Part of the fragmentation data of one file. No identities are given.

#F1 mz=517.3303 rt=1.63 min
|m/z|intensidade|
|:---|:---|
|106.0497|1|
|186.0173|1|
|265.0820|1|
|265.0863|1|
|332.3241|14|
|340.2872|2|
|412.2901|5|
|499.3268|17|
|515.6273|1|
|517.3290|100|

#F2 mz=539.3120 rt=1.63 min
|m/z|intensidade|
|:---|:---|
|207.9982|2|
|287.0674|1|
|434.2710|1|
|452.2814|6|
|521.3055|1|
|537.5279|1|
|539.3102|100|

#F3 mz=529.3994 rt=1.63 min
|m/z|intensidade|
|:---|:---|
|184.0757|13|
|511.3804|1|
|511.3914|1|
|527.6796|1|
|529.3998|100|

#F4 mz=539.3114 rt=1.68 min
|m/z|intensidade|
|:---|:---|
|207.9984|1|
|452.2796|2|
|539.3118|100|

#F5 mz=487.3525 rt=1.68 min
|m/z|intensidade|
|:---|:---|
|216.0641|1|
|346.3368|26|
|366.1701|1|
|469.3455|1|
|485.7673|1|
|487.3519|100|

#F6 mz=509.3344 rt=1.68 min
|m/z|intensidade|
|:---|:---|
|466.2934|1|
|509.3369|100|

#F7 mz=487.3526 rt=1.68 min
|m/z|intensidade|
|:---|:---|
|346.3380|26|
|366.1692|1|
|487.3540|100|

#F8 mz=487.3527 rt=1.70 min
|m/z|intensidade|
|:---|:---|
|216.0643|4|
|346.3375|40|
|352.1543|2|
|366.1692|5|
|469.3471|2|
|487.3502|100|

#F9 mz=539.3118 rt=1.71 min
|m/z|intensidade|
|:---|:---|
|452.2807|1|
|539.3157|100|

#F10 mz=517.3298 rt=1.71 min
|m/z|intensidade|
|:---|:---|
|265.0854|1|
|332.3224|5|
|412.2892|2|
|499.3219|8|
|515.6144|1|
|515.6293|1|
|517.3326|100|

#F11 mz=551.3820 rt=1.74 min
|m/z|intensidade|
|:---|:---|
|206.0560|2|
|492.3120|3|
|521.3721|1|
|549.5703|2|
|549.5948|1|
|551.3743|100|

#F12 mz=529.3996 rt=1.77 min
|m/z|intensidade|
|:---|:---|
|511.4041|1|
|527.6401|1|
|527.6701|1|
|527.6904|1|
|527.7111|1|
|529.4073|100|
